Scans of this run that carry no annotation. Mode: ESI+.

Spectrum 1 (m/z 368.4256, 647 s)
peaks = [
    (368.4215, 100),
    (325.3260, 13),
    (100.0235, 12),
    (236.0984, 11),
    (193.0912, 11),
    (251.2178, 11),
    (149.1342, 10),
    (93.0670, 10),
    (205.0666, 10),
    (268.2826, 10),
    (261.2570, 9),
    (107.0846, 9),
    (284.2098, 8),
    (366.2772, 8),
    (121.0987, 7),
    (114.0911, 6),
    (324.3224, 6)
]

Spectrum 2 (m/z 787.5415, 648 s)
peaks = [
    (787.5357, 100),
    (184.0708, 60),
    (619.5259, 20),
    (185.0704, 17),
    (617.5014, 14),
    (489.1521, 14),
    (729.5264, 13),
    (254.9785, 13),
    (435.3063, 13),
    (589.3802, 13),
    (260.1596, 12),
    (727.5129, 12),
    (135.1158, 12),
    (262.2286, 12),
    (312.3590, 12),
    (616.4891, 12),
    (785.5999, 12),
    (706.5510, 12),
    (448.2294, 11),
    (769.6239, 11),
    (157.1212, 11),
    (689.6371, 11)
]

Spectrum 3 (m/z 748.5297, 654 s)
peaks = [
    (748.5315, 100),
    (688.5114, 51),
    (690.5117, 19),
    (211.0496, 16),
    (689.5184, 15),
    (553.3854, 15),
    (184.0688, 15),
    (732.4386, 13),
    (636.4023, 13),
    (605.5367, 11),
    (746.4391, 11),
    (746.5466, 11),
    (124.0877, 10),
    (313.1811, 10),
    (603.5273, 10),
    (233.1145, 10),
    (228.0793, 10),
    (554.3974, 10),
    (182.0887, 10),
    (442.2778, 9),
    (147.0632, 9),
    (200.0974, 9)
]

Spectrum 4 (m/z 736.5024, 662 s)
peaks = [
    (736.4984, 100),
    (239.0900, 66),
    (184.0704, 48),
    (734.4807, 34),
    (733.4896, 33),
    (240.0898, 33),
    (369.2265, 19),
    (675.4728, 19),
    (185.0759, 18),
    (734.5399, 16),
    (257.1019, 16),
    (649.4394, 14),
    (308.1463, 14),
    (624.3708, 14),
    (562.3644, 13),
    (233.7675, 13),
    (117.0897, 13),
    (124.9972, 12),
    (157.1210, 12),
    (388.2449, 12),
    (235.0824, 12),
    (152.1401, 11)
]

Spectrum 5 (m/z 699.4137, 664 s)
peaks = [
    (699.4162, 100),
    (589.2946, 16),
    (631.4844, 11),
    (186.1221, 10),
    (157.1184, 10),
    (697.3964, 10),
    (97.1006, 10),
    (562.3706, 10),
    (617.5003, 10),
    (187.0698, 10),
    (119.0944, 9),
    (380.2759, 9),
    (427.2389, 9),
    (588.0961, 9),
    (473.2725, 9),
    (253.0643, 9),
    (215.1715, 9),
    (224.1335, 9),
    (265.2532, 9),
    (485.2723, 9),
    (544.5528, 9),
    (593.5128, 9)
]

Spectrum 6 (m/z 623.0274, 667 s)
peaks = [
    (540.0004, 100),
    (477.9870, 79),
    (623.0253, 77),
    (620.3725, 47),
    (621.4013, 39),
    (413.9707, 37),
    (619.3800, 37),
    (475.9815, 36),
    (264.2638, 31),
    (287.9424, 30),
    (456.0046, 30),
    (415.9685, 27),
    (619.4722, 26),
    (393.9881, 24),
    (195.0599, 23),
    (149.0563, 22),
    (295.1133, 20),
    (300.7888, 20),
    (309.9443, 19),
    (249.9021, 19),
    (292.9318, 19),
    (328.3144, 18)
]

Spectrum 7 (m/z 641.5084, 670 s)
peaks = [
    (213.0751, 100),
    (193.0488, 40),
    (391.2854, 30),
    (250.1075, 25),
    (211.0561, 19),
    (532.3705, 19),
    (167.0694, 18),
    (268.1155, 16),
    (145.0851, 14),
    (617.9115, 14),
    (113.1314, 13),
    (391.3539, 13),
    (426.3403, 13),
    (109.0645, 13),
    (178.1140, 13),
    (231.0923, 13),
    (214.0783, 12),
    (225.0827, 12),
    (415.1515, 12),
    (483.3658, 12),
    (269.1172, 12),
    (150.0656, 12)
]

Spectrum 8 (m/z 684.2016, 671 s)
peaks = [
    (359.0233, 100),
    (355.0676, 66),
    (360.0312, 60),
    (429.0880, 59),
    (149.0428, 55),
    (225.0412, 52),
    (357.0622, 36),
    (430.0865, 35),
    (299.0591, 35),
    (341.0157, 35),
    (239.0926, 34),
    (221.0843, 32),
    (431.0901, 30),
    (281.0485, 29),
    (285.0050, 25),
    (241.0851, 25),
    (342.0200, 24),
    (147.0609, 23),
    (361.0230, 22),
    (418.9938, 21),
    (207.0308, 21),
    (267.0026, 20)
]

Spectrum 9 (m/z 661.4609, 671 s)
peaks = [
    (661.4651, 100),
    (659.5061, 16),
    (479.3180, 16),
    (206.1469, 13),
    (477.3124, 12),
    (523.4605, 11),
    (153.0905, 10),
    (477.3699, 10),
    (377.1965, 10),
    (308.1445, 10),
    (352.2572, 10),
    (489.3133, 10),
    (516.4289, 10),
    (99.1367, 10),
    (620.5126, 10),
    (334.2342, 9),
    (128.0359, 9),
    (225.0721, 9),
    (321.7242, 9),
    (282.2760, 9),
    (376.3438, 9),
    (392.1954, 9)
]

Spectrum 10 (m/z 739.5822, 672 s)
peaks = [
    (308.1496, 100),
    (306.1352, 44),
    (290.1300, 30),
    (288.1224, 22),
    (684.5027, 21),
    (272.1270, 18),
    (326.1602, 17),
    (309.1599, 17),
    (736.4692, 16),
    (739.5847, 16),
    (442.1762, 14),
    (396.2451, 14),
    (181.0585, 13),
    (184.1423, 13),
    (423.7741, 13),
    (107.0476, 13),
    (260.1185, 13),
    (133.0806, 13),
    (603.5092, 13),
    (80.9490, 12),
    (264.1020, 12),
    (420.2760, 12)
]

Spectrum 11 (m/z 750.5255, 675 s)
peaks = [
    (748.5239, 100),
    (747.5002, 84),
    (750.5164, 42),
    (251.0901, 33),
    (746.5419, 31),
    (688.4993, 31),
    (689.5068, 21),
    (619.5240, 18),
    (636.3942, 18),
    (252.0921, 17),
    (253.1441, 17),
    (311.1063, 17),
    (174.1315, 16),
    (747.6416, 15),
    (147.0926, 15),
    (223.8842, 14),
    (587.3074, 14),
    (253.1104, 13),
    (746.9134, 13),
    (289.1516, 13),
    (512.3947, 13),
    (629.5743, 13)
]

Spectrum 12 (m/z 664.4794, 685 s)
peaks = [
    (661.4632, 100),
    (662.4673, 71),
    (664.4774, 67),
    (225.0745, 42),
    (549.3369, 34),
    (490.3254, 26),
    (226.0807, 25),
    (602.4384, 24),
    (660.4963, 22),
    (161.0596, 22),
    (604.4446, 21),
    (377.1978, 20),
    (489.3021, 20),
    (207.0654, 18),
    (325.0982, 18),
    (549.3905, 17),
    (292.1903, 17),
    (603.4597, 17),
    (552.3584, 16),
    (207.1008, 16),
    (254.1457, 15),
    (264.2729, 15)
]

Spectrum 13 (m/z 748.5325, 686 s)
peaks = [
    (748.5349, 100),
    (688.5209, 33),
    (689.5096, 23),
    (746.5585, 19),
    (744.5354, 18),
    (745.5369, 15),
    (703.3934, 14),
    (636.3933, 13),
    (666.5289, 13),
    (184.0696, 13),
    (117.0962, 12),
    (667.5401, 11),
    (506.3574, 11),
    (497.2664, 11),
    (620.3498, 11),
    (306.1955, 10),
    (183.0596, 10),
    (580.1981, 10),
    (220.0927, 10),
    (298.0240, 10),
    (467.3598, 10),
    (702.3986, 10)
]

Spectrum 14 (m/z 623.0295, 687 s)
peaks = [
    (540.0045, 100),
    (623.0352, 68),
    (477.9821, 43),
    (393.9674, 39),
    (369.3007, 36),
    (541.0217, 33),
    (475.9884, 31),
    (179.0952, 30),
    (620.3761, 30),
    (619.3862, 28),
    (435.9741, 26),
    (183.0973, 26),
    (199.9409, 24),
    (476.0595, 24),
    (366.3383, 24),
    (262.2639, 23),
    (353.9609, 23),
    (411.9737, 23),
    (101.0661, 23),
    (129.1045, 22),
    (333.0144, 22),
    (383.3247, 22)
]

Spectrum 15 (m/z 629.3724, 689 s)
peaks = [
    (629.3716, 100),
    (546.3593, 8),
    (157.1260, 7),
    (351.3001, 7),
    (369.3113, 7),
    (96.9225, 7),
    (115.0849, 7),
    (233.1510, 7),
    (325.9994, 6),
    (490.1898, 6),
    (216.9190, 6),
    (558.4744, 6),
    (295.0900, 6),
    (399.2782, 6),
    (530.2079, 6),
    (627.3203, 6),
    (319.2344, 6),
    (384.1314, 6),
    (150.9703, 6),
    (302.0526, 6),
    (530.9452, 6),
    (303.2111, 5)
]

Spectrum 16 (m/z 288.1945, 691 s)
peaks = [
    (175.0623, 100),
    (288.1927, 78),
    (188.0694, 62),
    (186.0546, 48),
    (147.0678, 40),
    (176.0605, 37),
    (146.0584, 36),
    (286.1766, 33),
    (91.0528, 21),
    (194.1479, 19),
    (204.9813, 18),
    (174.0604, 17),
    (104.0414, 16),
    (157.8670, 16),
    (187.0673, 16),
    (105.0801, 16),
    (184.0803, 15),
    (60.9816, 14),
    (135.0948, 14),
    (242.2441, 14),
    (94.0611, 13),
    (230.0802, 13)
]

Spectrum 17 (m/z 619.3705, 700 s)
peaks = [
    (619.3691, 100),
    (540.0084, 98),
    (477.9987, 72),
    (558.0131, 46),
    (264.2664, 39),
    (413.9849, 36),
    (476.0033, 32),
    (125.9901, 32),
    (234.1731, 31),
    (255.1286, 28),
    (493.9756, 25),
    (415.9601, 24),
    (208.9747, 24),
    (333.9452, 23),
    (100.0001, 22),
    (617.4517, 22),
    (289.9412, 22),
    (331.9544, 22),
    (520.0156, 22),
    (163.1134, 21),
    (309.9547, 21),
    (384.2696, 21)
]

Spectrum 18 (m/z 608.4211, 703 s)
peaks = [
    (608.4196, 100),
    (87.0425, 6),
    (295.1587, 5),
    (552.7444, 5),
    (560.3934, 4),
    (598.3959, 4),
    (570.3859, 4),
    (203.0705, 4),
    (605.4182, 4),
    (340.3756, 4),
    (429.3585, 4),
    (368.2550, 3),
    (308.3000, 3),
    (606.3878, 3),
    (537.2951, 3),
    (354.3428, 3),
    (603.5889, 3),
    (166.1020, 3),
    (311.3025, 3),
    (496.8633, 3),
    (606.5788, 3),
    (282.2832, 3)
]

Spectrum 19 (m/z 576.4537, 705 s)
peaks = [
    (576.4601, 100),
    (264.2672, 18),
    (574.3674, 16),
    (390.3912, 15),
    (281.1588, 14),
    (157.1013, 14),
    (151.1098, 13),
    (352.2989, 13),
    (235.1987, 13),
    (138.1505, 12),
    (130.1571, 11),
    (207.1704, 11),
    (454.8574, 11),
    (333.1490, 11),
    (571.2458, 11),
    (307.1985, 10),
    (336.2987, 10),
    (573.5210, 10),
    (183.0517, 10),
    (139.0773, 9),
    (573.3748, 9),
    (352.2691, 8)
]

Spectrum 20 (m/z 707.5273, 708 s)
peaks = [
    (707.5209, 100),
    (576.4869, 73),
    (530.3797, 72),
    (124.0842, 64),
    (260.1536, 60),
    (664.4691, 57),
    (595.3924, 53),
    (363.2031, 51),
    (101.0743, 49),
    (594.3980, 47),
    (565.3038, 47),
    (663.4631, 45),
    (515.4280, 42),
    (145.0840, 42),
    (324.2976, 41),
    (287.2012, 40),
    (469.3786, 40),
    (495.2568, 39),
    (261.1261, 38),
    (482.2614, 38),
    (418.2591, 38),
    (436.2917, 38)
]

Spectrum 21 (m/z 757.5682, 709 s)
peaks = [
    (757.5720, 100),
    (184.0697, 18),
    (372.0955, 8),
    (281.0511, 7),
    (515.3820, 7),
    (646.4427, 7),
    (429.3179, 6),
    (432.2515, 6),
    (225.0355, 5),
    (355.0679, 5),
    (383.2719, 5),
    (242.2787, 5),
    (286.9991, 5),
    (130.0960, 5),
    (173.1519, 4),
    (283.2797, 4),
    (285.0068, 4),
    (301.0660, 4),
    (416.0437, 4),
    (540.4615, 4),
    (287.1978, 4),
    (698.4669, 4)
]

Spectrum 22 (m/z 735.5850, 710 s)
peaks = [
    (391.2605, 100),
    (521.3936, 49),
    (392.2593, 37),
    (409.2729, 24),
    (652.5444, 23),
    (605.4639, 21),
    (735.5897, 20),
    (297.1457, 20),
    (184.0698, 18),
    (522.4036, 18),
    (578.4426, 17),
    (149.1126, 17),
    (665.4423, 16),
    (87.9816, 15),
    (432.9847, 15),
    (677.4823, 15),
    (577.5234, 14),
    (664.4628, 14),
    (262.1032, 14),
    (319.2088, 13),
    (651.5179, 13),
    (623.4808, 13)
]

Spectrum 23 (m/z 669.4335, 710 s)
peaks = [
    (669.4391, 100),
    (586.4301, 21),
    (666.4689, 15),
    (200.1196, 13),
    (172.8563, 12),
    (322.9740, 11),
    (87.0369, 11),
    (227.0571, 11),
    (587.4295, 10),
    (663.1244, 10),
    (666.6191, 10),
    (436.2610, 9),
    (559.3775, 9),
    (398.2784, 9),
    (654.0742, 9),
    (145.0910, 9),
    (186.1198, 9),
    (281.1003, 9),
    (474.3006, 9),
    (648.6354, 9),
    (666.4290, 9),
    (555.3929, 9)
]

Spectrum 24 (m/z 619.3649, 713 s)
peaks = [
    (477.9821, 100),
    (619.3666, 97),
    (540.0048, 65),
    (334.2385, 60),
    (558.0087, 45),
    (87.0459, 37),
    (284.2697, 36),
    (574.3681, 34),
    (65.0781, 31),
    (194.7879, 30),
    (573.4012, 30),
    (352.2432, 30),
    (594.4181, 30),
    (123.1128, 29),
    (156.9439, 29),
    (256.2331, 29),
    (353.9452, 28),
    (282.2723, 28),
    (431.9892, 28),
    (269.9323, 27),
    (433.9768, 27),
    (457.9944, 27)
]

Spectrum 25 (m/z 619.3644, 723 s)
peaks = [
    (540.0009, 100),
    (558.0233, 99),
    (619.3641, 96),
    (393.9804, 81),
    (477.9955, 78),
    (228.9719, 57),
    (472.7426, 57),
    (415.9519, 50),
    (485.3910, 50),
    (109.0956, 50),
    (578.1885, 50),
    (168.0105, 49),
    (558.0892, 48),
    (121.1140, 47),
    (334.2416, 46),
    (394.9641, 46),
    (224.0771, 45),
    (272.9296, 45),
    (268.9865, 44),
    (267.9344, 43),
    (465.0889, 43),
    (142.9984, 42)
]

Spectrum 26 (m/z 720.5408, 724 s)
peaks = [
    (720.5327, 100),
    (608.4175, 52),
    (496.2834, 28),
    (497.2861, 27),
    (664.4572, 25),
    (390.2571, 16),
    (609.4191, 14),
    (577.4980, 14),
    (306.1360, 14),
    (115.0785, 13),
    (452.2866, 13),
    (564.4126, 12),
    (436.2654, 12),
    (324.1421, 12),
    (548.3943, 12),
    (498.2786, 11),
    (394.2255, 11),
    (87.0396, 11),
    (273.2086, 10),
    (391.2605, 10),
    (200.1178, 10),
    (455.2721, 10)
]

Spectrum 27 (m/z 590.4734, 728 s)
peaks = [
    (590.4744, 100),
    (348.2498, 18),
    (587.5562, 7),
    (366.2628, 5),
    (90.9731, 5),
    (184.8875, 5),
    (427.2663, 4),
    (228.0102, 4),
    (343.8829, 4),
    (576.5880, 4),
    (351.2542, 4),
    (403.7912, 4),
    (549.4487, 4),
    (132.9888, 3),
    (340.1770, 3),
    (587.4119, 3),
    (209.1490, 3),
    (80.8757, 3),
    (279.0954, 3),
    (350.2490, 3),
    (548.0144, 3),
    (552.3555, 3)
]

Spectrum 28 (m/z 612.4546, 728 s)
peaks = [
    (612.4561, 100),
    (370.2314, 58),
    (609.4142, 34),
    (610.3449, 22),
    (609.3412, 16),
    (371.2425, 16),
    (597.5636, 14),
    (226.9518, 14),
    (326.2685, 14),
    (452.4261, 14),
    (227.2094, 14),
    (309.2814, 14),
    (527.3871, 14),
    (494.2117, 13),
    (203.1438, 13),
    (371.2129, 13),
    (120.0008, 12),
    (283.2621, 12),
    (519.4464, 12),
    (180.8498, 12),
    (381.3117, 12),
    (463.3069, 12)
]

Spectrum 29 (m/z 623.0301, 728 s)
peaks = [
    (623.0298, 100),
    (540.0057, 84),
    (621.3797, 56),
    (415.9694, 50),
    (264.2646, 48),
    (620.4183, 46),
    (478.0086, 44),
    (477.9771, 39),
    (152.1106, 37),
    (393.9577, 35),
    (248.9794, 34),
    (126.0127, 33),
    (282.2847, 33),
    (455.9945, 33),
    (476.0020, 31),
    (621.4351, 30),
    (120.9827, 29),
    (349.9626, 29),
    (478.0781, 28),
    (620.6066, 28),
    (415.2278, 28),
    (620.4927, 27)
]

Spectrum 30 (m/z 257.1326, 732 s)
peaks = [
    (175.0610, 100),
    (147.0661, 51),
    (146.0586, 19),
    (176.0665, 18),
    (188.0705, 16),
    (148.0970, 13),
    (186.0554, 12),
    (96.0867, 12),
    (104.0576, 11),
    (162.0545, 11),
    (130.0639, 10),
    (161.0449, 10),
    (144.0630, 10),
    (157.0562, 10),
    (133.0520, 10),
    (91.0528, 9),
    (82.9121, 9),
    (202.0889, 9),
    (204.0961, 9),
    (71.9948, 8),
    (190.0782, 8),
    (241.1036, 8)
]

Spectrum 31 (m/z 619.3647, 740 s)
peaks = [
    (619.3643, 100),
    (540.0073, 49),
    (477.9892, 37),
    (331.9524, 34),
    (393.9803, 32),
    (175.0349, 29),
    (558.0148, 29),
    (394.0364, 25),
    (455.9749, 25),
    (209.0715, 25),
    (539.1579, 25),
    (617.4073, 25),
    (124.0036, 24),
    (254.2424, 24),
    (264.2637, 23),
    (332.9673, 23),
    (216.9250, 23),
    (290.9319, 22),
    (302.1771, 22),
    (124.0833, 21),
    (255.2228, 21),
    (271.9322, 20)
]

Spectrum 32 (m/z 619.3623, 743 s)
peaks = [
    (619.3600, 100),
    (539.9958, 43),
    (540.9857, 26),
    (393.9712, 24),
    (477.9846, 22),
    (444.0666, 21),
    (558.0125, 21),
    (617.4797, 21),
    (222.1376, 20),
    (242.3022, 19),
    (465.3192, 19),
    (373.3563, 19),
    (248.9475, 18),
    (455.2159, 18),
    (475.9976, 18),
    (267.9370, 18),
    (311.0628, 18),
    (330.2910, 18),
    (200.8549, 17),
    (288.9812, 17),
    (574.3432, 17),
    (334.2149, 16)
]

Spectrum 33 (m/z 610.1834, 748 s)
peaks = [
    (355.0681, 100),
    (299.0597, 60),
    (356.0704, 52),
    (239.0932, 45),
    (221.0818, 44),
    (357.0694, 33),
    (285.0085, 25),
    (418.9943, 24),
    (167.0512, 20),
    (373.0900, 19),
    (400.9800, 18),
    (266.9938, 16),
    (344.9684, 14),
    (415.0368, 14),
    (286.0119, 14),
    (149.0598, 14),
    (420.9911, 13),
    (241.0849, 12),
    (358.0764, 12),
    (344.9742, 11),
    (281.0528, 11),
    (240.0975, 11)
]

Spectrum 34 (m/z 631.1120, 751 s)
peaks = [
    (560.5045, 100),
    (561.5016, 52),
    (631.1072, 26),
    (115.0843, 23),
    (629.5499, 20),
    (562.4890, 18),
    (224.1381, 15),
    (404.9629, 15),
    (597.4670, 15),
    (487.3816, 14),
    (369.3071, 14),
    (629.0945, 14),
    (371.2477, 13),
    (238.2171, 12),
    (265.2664, 12),
    (393.2712, 12),
    (102.9473, 12),
    (257.0809, 12),
    (116.0938, 11),
    (351.3030, 11),
    (159.0056, 11),
    (355.0576, 11)
]

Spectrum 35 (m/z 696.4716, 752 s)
peaks = [
    (560.4996, 100),
    (561.5045, 53),
    (258.1591, 12),
    (265.2760, 12),
    (234.1780, 12),
    (390.9563, 11),
    (693.4960, 11),
    (345.2298, 11),
    (633.0493, 11),
    (282.2694, 11),
    (694.4189, 11),
    (292.2997, 10),
    (694.5237, 10),
    (97.1026, 10),
    (185.1553, 10),
    (560.0914, 9),
    (319.2224, 9),
    (330.1256, 9),
    (117.0897, 9),
    (560.1479, 9),
    (562.4995, 9),
    (150.9727, 8)
]

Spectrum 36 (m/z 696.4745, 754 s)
peaks = [
    (560.4991, 100),
    (561.5063, 43),
    (562.5131, 13),
    (243.2916, 12),
    (304.2583, 12),
    (111.1235, 10),
    (261.2514, 9),
    (556.5938, 9),
    (387.1932, 9),
    (622.1846, 9),
    (173.0735, 8),
    (352.8892, 8),
    (548.1000, 8),
    (632.5262, 8),
    (693.3932, 8),
    (197.1152, 8),
    (283.3133, 8),
    (285.1398, 8),
    (488.7706, 8),
    (538.3471, 8),
    (163.0826, 7),
    (396.1632, 7)
]

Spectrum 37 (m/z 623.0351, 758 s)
peaks = [
    (540.0096, 100),
    (623.0325, 80),
    (477.9944, 58),
    (267.9476, 53),
    (561.5146, 52),
    (395.9577, 48),
    (369.3160, 40),
    (558.0162, 33),
    (537.3915, 30),
    (190.0154, 29),
    (340.3387, 29),
    (477.1098, 29),
    (158.9580, 28),
    (372.1523, 27),
    (455.2149, 27),
    (352.9556, 27),
    (115.0744, 27),
    (179.1032, 27),
    (291.9348, 27),
    (311.3058, 27),
    (620.3721, 27),
    (621.1869, 27)
]

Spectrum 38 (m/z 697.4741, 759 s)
peaks = [
    (560.5001, 100),
    (561.4990, 26),
    (601.5070, 14),
    (426.9437, 13),
    (626.9226, 13),
    (200.1237, 13),
    (276.9511, 12),
    (507.0353, 12),
    (482.3803, 12),
    (60.9615, 12),
    (694.5715, 12),
    (517.2700, 12),
    (562.5172, 12),
    (649.3945, 12),
    (125.0974, 11),
    (465.3507, 11),
    (175.1348, 11),
    (537.3224, 11),
    (133.0784, 10),
    (520.3762, 10),
    (272.1552, 10),
    (547.4009, 10)
]

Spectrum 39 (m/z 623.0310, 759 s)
peaks = [
    (623.0324, 100),
    (540.0129, 77),
    (558.0193, 67),
    (477.9863, 63),
    (621.3652, 61),
    (620.3649, 45),
    (269.9392, 35),
    (475.9937, 35),
    (116.9993, 33),
    (265.2629, 31),
    (115.1169, 29),
    (132.9797, 29),
    (252.2870, 28),
    (540.0658, 28),
    (291.9327, 28),
    (146.9910, 28),
    (288.9360, 27),
    (248.9814, 26),
    (292.9560, 26),
    (204.9697, 25),
    (396.8862, 25),
    (277.9507, 25)
]

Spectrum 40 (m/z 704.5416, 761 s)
peaks = [
    (322.1613, 100),
    (704.5373, 68),
    (350.1549, 60),
    (434.2861, 47),
    (462.2799, 36),
    (304.1485, 26),
    (245.1137, 23),
    (190.1162, 21),
    (286.1417, 20),
    (463.2879, 18),
    (416.2722, 17),
    (323.1703, 17),
    (434.3636, 16),
    (546.4024, 16),
    (591.3875, 15),
    (592.4020, 13),
    (263.1249, 13),
    (255.2315, 13),
    (435.2948, 13),
    (286.2335, 12),
    (702.4368, 12),
    (162.0855, 12)
]

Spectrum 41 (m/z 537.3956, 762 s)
peaks = [
    (537.3941, 100),
    (264.2677, 65),
    (282.2787, 18),
    (265.2708, 14),
    (252.2685, 10),
    (256.2619, 6),
    (283.2689, 4),
    (253.2677, 4),
    (109.1001, 3),
    (143.0988, 3),
    (95.0863, 2),
    (241.1911, 2),
    (91.0006, 2),
    (112.0328, 2),
    (100.0736, 2),
    (291.7235, 2),
    (371.1188, 2),
    (230.0148, 2),
    (503.2437, 2),
    (81.0549, 2),
    (281.2976, 2),
    (515.1804, 2)
]

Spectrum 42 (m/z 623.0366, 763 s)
peaks = [
    (623.0312, 100),
    (540.0049, 92),
    (477.9938, 77),
    (620.4426, 74),
    (537.3878, 52),
    (188.0154, 47),
    (413.9829, 44),
    (621.3600, 43),
    (175.1617, 42),
    (352.2699, 42),
    (340.3545, 41),
    (394.0338, 41),
    (115.0824, 40),
    (210.9130, 37),
    (167.0183, 36),
    (285.2979, 36),
    (263.7091, 36),
    (574.6207, 34),
    (620.5153, 34),
    (478.9825, 34),
    (507.3593, 34),
    (619.3542, 33)
]

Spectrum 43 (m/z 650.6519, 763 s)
peaks = [
    (264.2693, 100),
    (282.2824, 21),
    (252.2727, 15),
    (265.2700, 14),
    (292.2996, 12),
    (647.4288, 11),
    (632.6271, 10),
    (648.4531, 8),
    (113.0751, 8),
    (239.2539, 7),
    (616.6226, 7),
    (322.2582, 7),
    (138.0649, 7),
    (246.0166, 7),
    (392.3902, 7),
    (537.4045, 7),
    (109.1005, 6),
    (268.2945, 6),
    (630.6245, 6),
    (243.1192, 6),
    (423.3437, 6),
    (535.4339, 6)
]

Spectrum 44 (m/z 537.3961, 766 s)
peaks = [
    (537.3958, 100),
    (264.2679, 30),
    (282.2779, 8),
    (265.2720, 7),
    (252.2692, 5),
    (369.2090, 3),
    (281.2973, 3),
    (370.2207, 2),
    (95.0849, 2),
    (266.2753, 2),
    (256.2616, 1),
    (533.6717, 1),
    (137.1293, 1),
    (535.0536, 1),
    (210.1516, 1),
    (115.0257, 1),
    (145.0211, 1),
    (193.1942, 1),
    (522.2434, 1),
    (123.1224, 1),
    (109.1022, 1),
    (458.0481, 1)
]

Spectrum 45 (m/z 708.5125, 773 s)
peaks = [
    (551.3314, 100),
    (607.3922, 68),
    (663.4506, 59),
    (608.3953, 45),
    (495.2653, 39),
    (664.4603, 35),
    (496.2758, 18),
    (552.3309, 17),
    (553.3312, 12),
    (665.4540, 11),
    (609.3948, 11),
    (608.4548, 10),
    (497.2644, 8),
    (705.5026, 8),
    (350.1502, 8),
    (664.5594, 8),
    (439.2053, 7),
    (255.1186, 7),
    (705.5566, 6),
    (548.1326, 6),
    (607.0303, 6),
    (439.2729, 6)
]

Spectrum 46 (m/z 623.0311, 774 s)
peaks = [
    (623.0272, 100),
    (331.9498, 90),
    (540.0143, 83),
    (455.9771, 52),
    (145.0841, 44),
    (619.3577, 43),
    (294.0809, 41),
    (324.8026, 40),
    (495.3985, 40),
    (352.9527, 39),
    (329.8449, 36),
    (236.2367, 36),
    (416.9666, 35),
    (621.3406, 35),
    (424.0210, 34),
    (307.9484, 33),
    (538.3995, 33),
    (354.9461, 33),
    (529.9440, 33),
    (331.2003, 32),
    (479.0060, 32),
    (283.2831, 31)
]

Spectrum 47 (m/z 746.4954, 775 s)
peaks = [
    (607.3944, 100),
    (551.3289, 86),
    (663.4587, 57),
    (495.2667, 46),
    (664.4651, 42),
    (552.3415, 41),
    (553.3422, 34),
    (496.2699, 29),
    (608.4035, 24),
    (609.3889, 18),
    (686.4399, 17),
    (685.4421, 17),
    (84.0422, 15),
    (86.0942, 13),
    (439.1989, 13),
    (87.0408, 12),
    (229.1421, 12),
    (261.1819, 11),
    (417.2589, 10),
    (687.4450, 10),
    (439.2357, 9),
    (83.0576, 9)
]

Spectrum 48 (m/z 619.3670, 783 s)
peaks = [
    (619.3658, 100),
    (540.0027, 47),
    (616.5734, 33),
    (357.9673, 26),
    (457.9982, 25),
    (176.0413, 24),
    (455.9876, 24),
    (198.0876, 24),
    (558.0192, 24),
    (190.9706, 22),
    (287.7202, 21),
    (456.7678, 21),
    (541.0094, 21),
    (252.2626, 21),
    (245.9312, 20),
    (287.9631, 20),
    (552.3853, 20),
    (573.3478, 20),
    (216.9225, 20),
    (351.9573, 19),
    (487.9709, 19),
    (282.2668, 19)
]

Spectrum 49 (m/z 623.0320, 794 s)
peaks = [
    (623.0296, 100),
    (540.0016, 47),
    (558.0027, 25),
    (477.9887, 24),
    (541.0094, 20),
    (455.9801, 17),
    (264.2635, 15),
    (319.3646, 13),
    (96.9284, 12),
    (393.9692, 12),
    (475.9944, 12),
    (451.2305, 11),
    (478.9977, 11),
    (137.1311, 11),
    (350.0036, 11),
    (124.0058, 11),
    (265.2728, 11),
    (353.9719, 11),
    (115.0849, 11),
    (249.9026, 11),
    (336.0685, 11),
    (351.9543, 11)
]

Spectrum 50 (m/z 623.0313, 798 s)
peaks = [
    (623.0327, 100),
    (540.0097, 83),
    (558.0141, 41),
    (415.9768, 25),
    (477.9860, 24),
    (393.9720, 22),
    (290.9297, 20),
    (475.9892, 19),
    (455.9855, 19),
    (309.9485, 17),
    (269.9398, 16),
    (621.5196, 14),
    (331.9515, 13),
    (329.9529, 13),
    (351.9641, 13),
    (541.0098, 12),
    (291.9368, 12),
    (287.9441, 12),
    (125.9914, 11),
    (289.9483, 11),
    (493.9990, 11),
    (534.8652, 11)
]

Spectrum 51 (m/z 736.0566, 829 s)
peaks = [
    (644.0046, 100),
    (645.0129, 44),
    (644.0764, 18),
    (509.9713, 13),
    (535.4990, 12),
    (664.7525, 11),
    (376.9961, 10),
    (379.0175, 10),
    (646.0233, 10),
    (647.7439, 10),
    (577.8350, 10),
    (377.0346, 10),
    (115.0348, 9),
    (606.7692, 9),
    (532.6874, 8),
    (626.9075, 8),
    (693.9741, 8),
    (129.0457, 8),
    (486.3683, 8),
    (605.7706, 7),
    (517.8442, 7),
    (592.7775, 7)
]

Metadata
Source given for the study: Homo sapiens
MS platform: maXis
Preparation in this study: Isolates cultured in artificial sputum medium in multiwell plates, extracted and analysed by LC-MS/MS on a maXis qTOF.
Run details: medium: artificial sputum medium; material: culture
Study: CF Strains ASM Media
Repository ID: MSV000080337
